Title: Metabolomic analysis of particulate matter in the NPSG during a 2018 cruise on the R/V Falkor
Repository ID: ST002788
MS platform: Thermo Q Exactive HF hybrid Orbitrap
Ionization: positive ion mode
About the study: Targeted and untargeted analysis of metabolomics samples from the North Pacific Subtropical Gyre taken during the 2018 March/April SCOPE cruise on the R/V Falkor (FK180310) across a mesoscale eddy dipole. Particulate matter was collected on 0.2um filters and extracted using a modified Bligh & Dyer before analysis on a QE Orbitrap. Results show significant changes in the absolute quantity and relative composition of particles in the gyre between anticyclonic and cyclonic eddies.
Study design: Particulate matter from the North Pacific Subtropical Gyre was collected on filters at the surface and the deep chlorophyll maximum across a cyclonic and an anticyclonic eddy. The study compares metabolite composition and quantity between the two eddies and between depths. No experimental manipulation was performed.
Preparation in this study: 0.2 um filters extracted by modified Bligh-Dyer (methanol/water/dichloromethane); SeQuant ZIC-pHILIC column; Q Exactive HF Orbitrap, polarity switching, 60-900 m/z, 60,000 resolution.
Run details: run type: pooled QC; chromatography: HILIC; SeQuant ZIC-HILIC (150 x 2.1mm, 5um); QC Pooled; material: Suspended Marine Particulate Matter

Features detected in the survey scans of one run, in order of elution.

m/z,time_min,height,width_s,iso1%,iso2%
85.065,12.17,5.7e4,120,-,-
264.181,12.17,4.4e4,7,-,-
87.056,12.18,5.2e4,15,-,-
169.134,12.21,1.1e5,211,-,-
135.081,12.21,9.5e4,346,-,-
436.255,12.21,6.5e4,179,-,-
350.181,12.21,5.7e4,105,-,-
149.082,12.21,5.3e4,5,-,-
185.154,12.21,5.1e4,64,-,-
231.123,12.21,4.9e4,75,-,-
94.546,12.23,3.4e5,26,-,-
155.070,12.23,1.4e5,537,-,-
184.170,12.23,1.2e5,354,-,-
274.201,12.23,4.9e4,18,-,-
155.107,12.24,1.8e5,607,-,-
125.060,12.24,1.8e5,546,-,-
262.165,12.24,1.8e5,201,-,-
382.244,12.24,6.7e4,194,-,-
254.999,12.24,5.8e4,28,-,-
112.051,12.24,5.4e4,51,-,-
223.021,12.24,5.2e4,15,-,-
173.081,12.24,4.5e4,23,-,-
273.170,12.24,4.4e4,8,-,-
376.233,12.26,1.2e5,82,-,-
171.960,12.26,9.6e4,193,-,-
232.155,12.26,7.9e4,393,-,-
135.117,12.26,7.3e4,206,-,-
199.133,12.26,7.0e4,98,-,-
364.197,12.26,6.8e4,187,-,-
163.076,12.26,6.6e4,209,-,-
313.144,12.26,6.2e4,21,-,-
209.154,12.26,6.1e4,103,-,-
390.212,12.26,6.0e4,31,-,-
165.128,12.26,5.1e4,106,-,-
286.165,12.26,5.1e4,56,-,-
308.207,12.26,4.8e4,29,-,-
95.546,12.26,4.6e4,19,-,-
378.249,12.26,4.3e4,5,-,-
185.118,12.27,1.1e5,95,-,-
98.995,12.27,8.1e4,196,-,-
